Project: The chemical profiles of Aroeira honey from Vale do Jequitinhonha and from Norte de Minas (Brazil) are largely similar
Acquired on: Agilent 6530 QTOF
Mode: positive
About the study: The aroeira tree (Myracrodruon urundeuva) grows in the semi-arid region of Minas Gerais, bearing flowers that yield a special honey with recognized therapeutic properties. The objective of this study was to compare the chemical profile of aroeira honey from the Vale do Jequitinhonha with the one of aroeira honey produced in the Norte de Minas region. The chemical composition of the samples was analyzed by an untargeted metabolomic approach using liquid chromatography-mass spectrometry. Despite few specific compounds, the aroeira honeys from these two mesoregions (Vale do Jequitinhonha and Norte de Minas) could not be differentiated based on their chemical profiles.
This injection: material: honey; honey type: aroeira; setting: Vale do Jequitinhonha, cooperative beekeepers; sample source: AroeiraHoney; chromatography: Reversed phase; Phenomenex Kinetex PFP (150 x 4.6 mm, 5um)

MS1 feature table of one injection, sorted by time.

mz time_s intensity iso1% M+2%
444.173 153 1.3e3 - -
185.042 154 3.8e3 - -
767.228 154 3.1e3 48 -
848.252 154 2.7e3 67 -
354.610 154 2.3e3 - -
155.024 154 2.0e3 - -
349.131 154 2.0e3 - -
871.248 154 2.0e3 - -
214.106 154 1.7e3 - -
1010.306 154 1.6e3 102 -
338.155 154 1.5e3 - -
850.267 154 1.4e3 - -
124.041 154 1.4e3 - -
266.159 154 1.1e3 - -
308.135 154 1.1e3 - -
435.135 154 5.3e3 57 -
244.065 154 5.2e3 - -
938.286 154 4.6e3 63 -
622.169 154 2.9e3 - -
522.203 154 2.7e3 - -
264.078 154 2.4e3 - -
202.108 154 2.4e3 - -
274.076 154 2.3e3 - -
210.075 154 2.2e3 - -
273.077 154 2.2e3 - -
306.118 154 2.1e3 - -
166.057 154 1.8e3 - -
355.106 154 1.8e3 - -
316.115 154 1.8e3 - -
290.161 154 1.7e3 - -
298.105 154 1.7e3 - -
445.121 154 1.7e3 - -
929.281 154 1.7e3 113 -
558.089 154 1.6e3 - -
867.243 154 1.6e3 - -
228.087 154 1.5e3 - -
613.665 154 1.5e3 - -
775.216 154 1.4e3 70 -
351.065 154 1.1e3 - -
111.052 155 5.5e3 - -
703.193 155 4.6e3 59 -
1019.311 155 3.3e3 73 -
865.748 155 3.1e3 67 -
686.203 155 3.1e3 60 -
434.119 155 2.4e3 - -
291.068 155 2.3e3 - -
247.039 155 2.1e3 - -
946.274 155 2.1e3 84 -
361.078 155 2.0e3 - -
1011.309 155 1.7e3 - -
696.715 155 1.6e3 - -
442.104 155 1.6e3 - -
937.266 155 1.6e3 - -
300.115 155 1.5e3 - -
1181.359 155 1.5e3 113 -
856.238 155 1.4e3 - -
420.163 155 1.4e3 - -
397.126 155 1.3e3 - -
1108.324 155 1.2e3 91 -
204.087 155 3.7e3 - -
301.141 155 3.4e3 - -
687.213 155 2.9e3 74 -
532.639 155 2.4e3 - -
106.065 155 1.9e3 - -
214.084 155 1.9e3 - -
1100.335 155 1.9e3 92 -
1198.355 155 1.5e3 95 -
184.070 155 1.4e3 - -
947.282 155 1.4e3 86 -
1262.385 155 1.2e3 - -
288.110 155 1.2e3 - -
1013.316 156 4.1e3 55 32
849.270 156 2.3e3 - -
1271.393 156 1.8e3 88 -
1027.301 156 1.5e3 112 -
691.204 156 5.1e3 27 -
768.746 156 4.9e3 66 -
1117.330 156 2.9e3 76 -
1190.367 156 2.9e3 78 -
517.159 156 1.7e3 - -
1110.850 156 1.6e3 - -
694.190 156 1.6e3 - -
1361.928 156 1.6e3 - -
1118.836 156 1.5e3 - -
1020.326 157 5.5e3 94 -
785.725 157 2.7e3 73 -
1101.855 157 1.9e3 70 -
270.095 157 1.7e3 - -
1175.370 157 1.7e3 - -
783.721 157 1.2e3 - -
458.186 158 5.2e3 - -
110.071 158 3.9e3 - -
1288.387 158 2.6e3 96 -
853.252 158 2.1e3 - -
184.065 158 2.0e3 - -
1532.476 158 1.1e3 94 -
1280.401 158 4.5e3 120 -
777.737 158 4.1e3 69 -
285.054 158 2.2e3 - -
769.750 158 1.9e3 - -
156.075 158 1.3e3 - -
516.161 159 5.4e3 70 -
482.185 159 4.5e3 21 -
1063.263 159 3.7e3 48 -
1110.346 159 2.9e3 31 -
710.205 159 2.8e3 44 -
1361.424 159 1.9e3 64 -
526.150 159 1.3e3 - -
1117.833 159 2.7e3 - -
849.771 159 1.8e3 - -
1047.287 159 1.8e3 - -
548.150 159 1.8e3 - -
214.038 159 1.5e3 - -
865.246 160 3.6e3 - -
696.211 160 3.6e3 - -
705.187 160 3.5e3 37 -
351.069 160 2.4e3 - -
412.183 160 1.5e3 - -
368.114 160 3.4e3 - -
218.102 160 3.1e3 - -
439.053 160 2.6e3 - -
613.161 160 2.3e3 - -
172.097 160 2.3e3 - -
901.212 160 2.0e3 - -
235.058 160 1.9e3 - -
414.152 160 1.8e3 - -
436.135 160 1.6e3 - -
511.123 160 1.5e3 - -
423.079 160 1.4e3 - -
221.021 160 1.4e3 - -
1083.269 160 1.4e3 - -
469.063 160 1.2e3 - -
614.181 161 5.4e3 43 -
263.061 161 4.9e3 - -
111.054 161 4.5e3 - -
508.164 161 3.6e3 - -
381.133 161 3.3e3 - -
110.047 161 2.8e3 - -
305.133 161 2.5e3 - -
345.101 161 2.3e3 - -
622.167 161 2.3e3 49 -
282.107 161 2.2e3 - -
761.225 161 2.1e3 - -
142.086 161 2.1e3 - -
453.117 161 2.0e3 - -
287.125 161 2.0e3 - -
513.121 161 1.9e3 - -
288.107 161 1.8e3 - -
354.608 161 1.8e3 - -
407.105 161 1.6e3 - -
182.533 161 1.4e3 - -
288.144 161 1.3e3 - -
547.145 161 5.4e3 - -
321.116 161 4.6e3 - -
397.043 161 4.1e3 19 -
416.165 161 4.1e3 - -
248.115 161 3.9e3 - -
261.029 161 3.1e3 - -
273.073 161 3.0e3 - -
396.185 161 2.9e3 - -
398.156 161 2.7e3 - -
739.161 161 2.6e3 39 -
289.051 161 2.5e3 - -
428.119 161 2.5e3 - -
236.105 161 2.5e3 - -
321.050 161 2.4e3 - -
370.160 161 2.2e3 - -
288.111 161 2.2e3 - -
114.092 161 2.1e3 - -
174.112 161 2.0e3 - -
361.078 161 2.0e3 - -
468.174 161 1.8e3 - -
151.040 161 1.8e3 - -
275.994 161 1.7e3 - -
188.092 161 1.6e3 - -
297.069 161 1.6e3 - -
291.068 161 1.6e3 - -
246.133 161 1.5e3 - -
306.119 161 1.2e3 - -
336.164 161 1.1e3 - -
559.095 162 5.2e3 31 -
264.077 162 4.2e3 - -
394.171 162 4.0e3 - -
378.176 162 3.6e3 - -
396.137 162 1.8e3 - -
286.128 162 1.8e3 - -
306.157 162 1.8e3 - -
198.110 162 1.7e3 - -
318.152 162 1.5e3 - -
369.103 162 1.5e3 - -
355.106 162 1.4e3 - -
396.036 162 1.3e3 - -
265.075 162 1.2e3 - -
109.066 162 1.1e3 - -
207.028 162 1.1e3 - -
279.003 162 1.1e3 - -
921.210 162 1.1e3 - -
264.144 162 5.5e3 - -
664.205 162 4.6e3 - -
579.100 162 3.4e3 - -
